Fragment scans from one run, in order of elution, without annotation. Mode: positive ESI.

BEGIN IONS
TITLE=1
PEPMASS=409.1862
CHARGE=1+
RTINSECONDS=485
299.1282 100
271.1332 94
331.1544 89
409.1894 85
317.1388 81
257.1172 79
229.1225 78
377.1602 70
359.1491 66
253.1232 65
END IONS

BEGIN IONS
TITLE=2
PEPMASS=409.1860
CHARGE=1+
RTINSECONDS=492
299.1285 100
271.1333 93
331.1544 92
317.1390 76
409.1905 76
95.0497 74
229.1223 73
243.1380 72
377.1606 70
257.1165 70
END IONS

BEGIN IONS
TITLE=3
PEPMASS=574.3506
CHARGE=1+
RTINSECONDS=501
574.3554 100
109.0654 22
167.0712 18
556.3384 17
81.0707 15
107.0860 15
135.0803 14
179.0709 14
95.0497 14
493.1676 14
END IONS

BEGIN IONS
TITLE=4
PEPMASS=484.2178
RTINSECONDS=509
435.1569 100
375.1440 88
417.1991 72
357.1331 72
315.1230 69
269.1181 67
389.1557 64
297.1129 64
329.1390 63
357.1712 62
END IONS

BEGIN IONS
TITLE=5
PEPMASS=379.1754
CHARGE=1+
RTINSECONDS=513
227.1069 100
379.1724 98
287.1285 97
241.1227 96
301.1437 91
269.1176 79
259.1327 78
213.1273 75
319.1545 75
245.1169 73
END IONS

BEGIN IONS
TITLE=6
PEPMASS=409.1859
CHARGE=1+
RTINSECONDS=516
377.2052 100
299.1282 95
271.1332 94
331.1538 92
409.1829 85
229.1225 84
377.1598 82
317.1387 80
211.1123 79
257.1174 78
END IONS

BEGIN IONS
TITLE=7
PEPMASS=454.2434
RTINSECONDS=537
405.1921 100
359.1857 90
387.1818 86
327.1598 75
405.1526 65
345.1335 64
299.1646 64
419.2097 59
285.1488 56
345.1705 55
END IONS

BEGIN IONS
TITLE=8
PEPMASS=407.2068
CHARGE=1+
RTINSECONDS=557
297.1487 100
269.1537 96
315.1591 95
255.1383 94
329.1751 94
375.1817 86
241.1225 75
357.1696 71
107.0860 70
157.1015 68
END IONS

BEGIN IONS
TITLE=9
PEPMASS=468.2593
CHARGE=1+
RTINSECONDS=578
401.1974 100
419.2129 100
341.1751 93
184.0734 88
359.1859 79
373.2008 77
387.1828 69
369.1702 60
327.1594 59
433.2239 55
END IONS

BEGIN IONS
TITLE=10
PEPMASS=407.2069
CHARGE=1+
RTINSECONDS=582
315.1591 100
407.2046 88
255.1381 83
297.1487 72
329.1751 71
375.1808 64
269.1537 63
241.1227 62
119.0858 60
283.1328 60
END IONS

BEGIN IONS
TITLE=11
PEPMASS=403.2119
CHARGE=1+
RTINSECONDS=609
403.2098 100
371.1852 85
311.1645 59
133.1013 57
95.0862 50
119.0859 49
107.0859 46
283.1693 42
145.1015 42
109.1016 42
END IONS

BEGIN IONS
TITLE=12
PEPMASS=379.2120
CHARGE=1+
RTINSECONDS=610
347.1859 100
287.1647 100
269.1541 90
227.1432 78
301.1806 73
95.0861 72
119.0860 71
133.1014 70
315.1593 69
145.1011 69
END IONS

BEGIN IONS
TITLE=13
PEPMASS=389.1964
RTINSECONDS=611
297.1488 100
256.2355 95
357.1691 85
133.1014 76
119.0858 75
357.2065 74
95.0862 72
107.0860 72
133.0650 71
269.1539 69
END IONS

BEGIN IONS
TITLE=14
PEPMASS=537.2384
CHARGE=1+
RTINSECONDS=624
93.0704 100
95.0861 96
107.0860 80
469.1913 73
95.0497 70
81.0706 67
501.2150 64
119.0858 62
105.0704 62
133.1016 58
END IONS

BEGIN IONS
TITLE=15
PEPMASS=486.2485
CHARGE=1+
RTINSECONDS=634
486.2488 100
95.0861 49
81.0705 44
109.1015 44
133.1012 38
119.0860 36
93.0705 35
107.0859 35
121.1015 32
145.1014 27
END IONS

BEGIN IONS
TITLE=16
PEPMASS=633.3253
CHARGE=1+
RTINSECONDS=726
633.3230 100
513.3760 15
491.7611 4
END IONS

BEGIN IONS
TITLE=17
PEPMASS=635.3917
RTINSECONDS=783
226.9516 100
635.3919 54
90.9772 37
158.9641 31
362.9258 9
494.4826 7
227.9543 7
97.1018 7
95.0856 5
83.0860 4
END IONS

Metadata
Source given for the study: environmental samples
Instrument: Q Exactive
Preparation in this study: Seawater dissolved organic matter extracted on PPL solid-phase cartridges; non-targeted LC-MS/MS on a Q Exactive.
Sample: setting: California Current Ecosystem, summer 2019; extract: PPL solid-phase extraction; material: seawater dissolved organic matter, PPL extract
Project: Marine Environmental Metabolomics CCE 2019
